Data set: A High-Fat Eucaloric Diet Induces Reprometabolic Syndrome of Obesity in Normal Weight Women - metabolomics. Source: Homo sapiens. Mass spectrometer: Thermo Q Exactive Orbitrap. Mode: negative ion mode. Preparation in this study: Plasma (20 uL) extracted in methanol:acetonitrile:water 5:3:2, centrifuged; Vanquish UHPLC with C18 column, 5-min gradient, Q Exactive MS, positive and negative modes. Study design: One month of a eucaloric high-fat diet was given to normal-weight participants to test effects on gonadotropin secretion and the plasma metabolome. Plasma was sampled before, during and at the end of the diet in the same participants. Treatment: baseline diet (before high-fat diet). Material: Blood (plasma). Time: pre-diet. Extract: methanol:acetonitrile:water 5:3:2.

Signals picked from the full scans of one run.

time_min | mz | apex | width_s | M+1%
1.99 | 759.502 | 5.1e4 | 5 | -
1.99 | 237.150 | 5.0e4 | 3 | -
1.99 | 604.363 | 4.9e4 | 2 | -
1.99 | 806.499 | 2.7e5 | 10 | -
1.99 | 257.176 | 2.4e5 | 5 | 16
1.99 | 632.319 | 2.2e5 | 4 | 26
1.99 | 152.034 | 1.6e5 | 3 | -
1.99 | 419.248 | 1.5e5 | 11 | -
1.99 | 580.327 | 1.5e5 | 5 | 33
1.99 | 277.145 | 1.1e5 | 3 | -
1.99 | 343.071 | 1.0e5 | 9 | -
1.99 | 269.176 | 9.0e4 | 12 | -
1.99 | 886.553 | 8.7e4 | 10 | -
1.99 | 506.325 | 8.1e4 | 13 | -
1.99 | 526.315 | 7.5e4 | 11 | -
1.99 | 636.262 | 5.8e4 | 4 | -
1.99 | 225.113 | 5.3e4 | 6 | -
1.99 | 375.258 | 5.1e4 | 10 | -
1.99 | 357.087 | 4.9e4 | 3 | -
2.00 | 473.283 | 2.3e5 | 2 | 30
2.00 | 646.335 | 7.0e4 | 5 | -
2.00 | 528.274 | 6.8e4 | 6 | -
2.00 | 290.198 | 5.9e4 | 2 | -
2.00 | 206.898 | 5.7e4 | 8 | -
2.00 | 524.279 | 1.5e5 | 14 | -
2.00 | 395.248 | 9.3e4 | 1 | -
2.00 | 504.310 | 6.8e4 | 5 | -
2.00 | 286.203 | 5.5e4 | 2 | -
2.01 | 199.170 | 1.4e5 | 5 | -
2.01 | 299.198 | 1.1e5 | 2 | -
2.01 | 272.187 | 8.5e4 | 2 | -
2.01 | 257.133 | 6.2e4 | 7 | -
2.01 | 583.257 | 5.9e4 | 1 | -
2.01 | 483.245 | 5.1e4 | 4 | -
2.02 | 270.208 | 1.6e5 | 3 | -
2.02 | 183.067 | 8.4e4 | 3 | -
2.02 | 187.062 | 7.2e4 | 4 | -
2.02 | 212.094 | 5.8e4 | 3 | -
2.02 | 343.213 | 1.3e5 | 4 | -
2.02 | 112.986 | 4.4e4 | 2 | -
2.02 | 281.176 | 4.3e4 | 5 | -
2.03 | 73.028 | 2.2e5 | 38 | -
2.03 | 666.399 | 7.1e4 | 12 | -
2.03 | 305.180 | 6.2e4 | 9 | -
2.03 | 268.192 | 5.6e4 | 6 | -
2.03 | 498.263 | 5.5e4 | 2 | -
2.03 | 830.496 | 5.4e4 | 9 | -
2.03 | 809.518 | 3.1e5 | 8 | -
2.03 | 209.118 | 1.6e5 | 11 | -
2.03 | 885.550 | 1.5e5 | 7 | -
2.03 | 758.499 | 1.1e5 | 7 | -
2.03 | 265.181 | 9.7e4 | 3 | -
2.03 | 784.513 | 8.7e4 | 5 | 48
2.03 | 599.321 | 7.5e4 | 4 | -
2.03 | 135.066 | 6.3e4 | 2 | -
2.03 | 209.004 | 5.3e4 | 6 | -
2.03 | 433.237 | 5.2e4 | 3 | -
2.03 | 295.155 | 5.2e4 | 2 | -
2.04 | 297.047 | 2.8e5 | 2 | -
2.04 | 144.922 | 2.8e5 | 15 | -
2.04 | 503.109 | 2.7e5 | 8 | 37
2.04 | 191.107 | 1.6e5 | 5 | -
2.04 | 337.239 | 1.4e5 | 2 | -
2.04 | 211.127 | 1.1e5 | 12 | -
2.04 | 417.232 | 9.1e4 | 10 | -
2.04 | 315.058 | 8.8e4 | 2 | -
2.04 | 507.157 | 8.7e4 | 6 | -
2.04 | 524.148 | 8.7e4 | 6 | -
2.04 | 858.526 | 8.3e4 | 10 | 53
2.04 | 248.961 | 8.2e4 | 14 | -
2.04 | 521.119 | 7.4e4 | 7 | -
2.04 | 497.129 | 7.3e4 | 7 | -
2.04 | 313.120 | 6.9e4 | 1 | -
2.04 | 433.263 | 6.6e4 | 13 | -
2.04 | 373.046 | 6.0e4 | 1 | -
2.04 | 101.932 | 5.8e4 | 12 | -
2.04 | 389.237 | 5.3e4 | 9 | -
2.04 | 298.047 | 5.2e4 | 1 | -
2.04 | 319.195 | 5.2e4 | 7 | -
2.04 | 887.564 | 4.3e4 | 6 | -
2.04 | 119.034 | 3.5e5 | 23 | -
2.04 | 215.051 | 1.9e5 | 2 | -
2.04 | 115.919 | 1.6e5 | 13 | -
2.04 | 612.331 | 1.2e5 | 5 | -
2.04 | 538.315 | 9.5e4 | 8 | -
2.05 | 153.091 | 1.3e5 | 5 | -
2.06 | 237.150 | 6.5e4 | 3 | -
2.06 | 291.162 | 6.2e4 | 9 | -
2.06 | 127.014 | 3.8e4 | 2 | -
2.07 | 626.347 | 7.1e4 | 4 | -
2.07 | 224.027 | 2.4e5 | 2 | -
2.07 | 225.025 | 1.4e5 | 3 | -
2.08 | 285.066 | 2.2e5 | 3 | -
2.08 | 286.203 | 1.5e5 | 2 | -
2.08 | 311.118 | 1.1e5 | 7 | -
2.08 | 299.187 | 8.7e4 | 4 | -
2.08 | 448.167 | 8.6e4 | 6 | -
2.08 | 91.021 | 8.1e4 | 2 | -
2.08 | 226.181 | 6.8e4 | 2 | -
2.08 | 272.187 | 6.0e4 | 1 | -
2.08 | 431.177 | 2.3e5 | 4 | 23
2.08 | 271.192 | 1.9e5 | 3 | -
2.08 | 421.263 | 1.6e5 | 16 | -
2.08 | 501.111 | 1.3e5 | 13 | 37
2.08 | 160.935 | 8.4e4 | 9 | -
2.08 | 372.140 | 5.6e4 | 2 | -
2.08 | 422.150 | 5.0e4 | 4 | -
2.09 | 353.184 | 8.3e4 | 8 | -
2.09 | 552.331 | 7.0e4 | 7 | -
2.09 | 157.900 | 6.8e4 | 8 | -
2.09 | 371.226 | 6.2e4 | 13 | -
2.09 | 367.198 | 6.2e4 | 9 | -
2.10 | 403.253 | 4.1e5 | 11 | -
2.10 | 162.953 | 3.8e5 | 2 | -
2.10 | 804.576 | 1.9e5 | 21 | -
2.10 | 365.183 | 1.3e5 | 8 | -
2.10 | 357.247 | 1.2e5 | 18 | -
2.10 | 155.107 | 9.6e4 | 6 | -
2.10 | 422.257 | 8.9e4 | 8 | -
2.10 | 497.168 | 8.7e4 | 8 | -
2.10 | 828.577 | 7.9e4 | 18 | -
2.10 | 634.335 | 5.6e4 | 5 | -
2.10 | 282.208 | 3.3e5 | 5 | 20
2.10 | 167.107 | 2.6e5 | 4 | -
2.10 | 371.139 | 2.4e5 | 8 | -
2.10 | 339.236 | 1.2e5 | 18 | -
2.10 | 435.279 | 1.0e5 | 15 | -
2.10 | 164.950 | 7.6e4 | 2 | -
2.10 | 367.171 | 6.1e4 | 2 | -
2.10 | 295.192 | 5.7e4 | 4 | -
2.10 | 861.550 | 5.6e4 | 6 | -
2.10 | 446.140 | 5.6e4 | 7 | -
2.10 | 377.274 | 5.4e4 | 3 | -
2.10 | 379.198 | 5.3e4 | 3 | -
2.10 | 470.287 | 4.6e4 | 2 | -
2.10 | 391.234 | 4.5e4 | 3 | -
2.10 | 378.293 | 4.4e4 | 2 | -
2.11 | 277.145 | 1.5e5 | 3 | -
2.11 | 122.023 | 4.4e4 | 7 | -
2.11 | 359.263 | 2.2e5 | 9 | -
2.11 | 404.256 | 1.0e5 | 11 | -
2.11 | 223.134 | 7.3e4 | 4 | -
2.12 | 411.385 | 7.5e4 | 6 | -
2.12 | 219.102 | 7.4e4 | 2 | -
2.12 | 207.139 | 5.9e4 | 2 | -
2.13 | 448.171 | 1.2e5 | 5 | -
2.13 | 425.131 | 1.1e5 | 13 | -
2.13 | 418.271 | 8.0e4 | 11 | -
2.13 | 141.066 | 7.5e4 | 4 | -
2.13 | 158.975 | 6.3e4 | 12 | -
2.14 | 108.055 | 4.2e5 | 1 | -
2.14 | 177.077 | 3.8e5 | 2 | -
2.14 | 135.066 | 3.5e5 | 1 | -
2.14 | 200.094 | 3.5e5 | 3 | -
2.14 | 172.062 | 3.4e5 | 3 | -
2.14 | 96.055 | 3.3e5 | 2 | -
2.14 | 211.134 | 3.1e5 | 2 | -
2.14 | 174.078 | 2.5e5 | 2 | -
2.14 | 188.093 | 2.3e5 | 2 | -
2.14 | 210.078 | 1.8e5 | 3 | -
2.14 | 368.163 | 1.2e5 | 8 | -
2.14 | 371.066 | 1.1e5 | 2 | -
2.14 | 160.070 | 7.4e4 | 2 | -
2.15 | 229.181 | 2.9e5 | 7 | -
2.15 | 90.008 | 2.2e5 | 3 | -
2.15 | 129.975 | 7.2e4 | 9 | -
2.15 | 176.057 | 6.6e4 | 3 | -
2.15 | 72.992 | 5.3e4 | 3 | -
2.15 | 433.152 | 1.9e5 | 8 | -
2.15 | 818.592 | 1.4e5 | 31 | -
2.15 | 283.109 | 9.2e4 | 2 | -
2.15 | 405.249 | 7.6e4 | 8 | -
2.15 | 327.218 | 7.2e4 | 9 | -
2.15 | 752.552 | 5.5e4 | 3 | -
2.15 | 414.169 | 5.5e4 | 5 | -
2.16 | 778.562 | 2.9e5 | 22 | 50
2.16 | 417.268 | 2.8e5 | 11 | -
2.16 | 802.561 | 2.7e5 | 21 | 54
2.16 | 468.191 | 2.3e5 | 10 | 37
2.16 | 792.579 | 2.2e5 | 21 | 42
2.16 | 723.518 | 1.4e5 | 5 | -
2.16 | 407.283 | 1.4e5 | 18 | -
2.16 | 805.580 | 1.1e5 | 16 | -
2.16 | 817.581 | 1.0e5 | 13 | -
2.16 | 213.186 | 9.1e4 | 21 | -
2.16 | 598.370 | 8.3e4 | 7 | -
2.16 | 740.520 | 8.1e4 | 12 | -
2.16 | 850.561 | 7.5e4 | 9 | -
2.16 | 375.258 | 7.1e4 | 3 | -
2.16 | 587.239 | 5.7e4 | 3 | -
2.16 | 480.310 | 4.9e4 | 4 | -
2.16 | 285.207 | 3.4e5 | 3 | -
2.16 | 225.110 | 1.2e5 | 2 | -
2.16 | 102.955 | 9.8e4 | 22 | -
2.16 | 371.244 | 8.7e4 | 3 | -
2.17 | 766.538 | 2.7e5 | 46 | 49
2.17 | 460.206 | 1.8e5 | 4 | -
2.17 | 521.389 | 1.2e5 | 20 | -
2.17 | 491.144 | 1.2e5 | 8 | -
2.17 | 487.419 | 9.0e4 | 1 | -
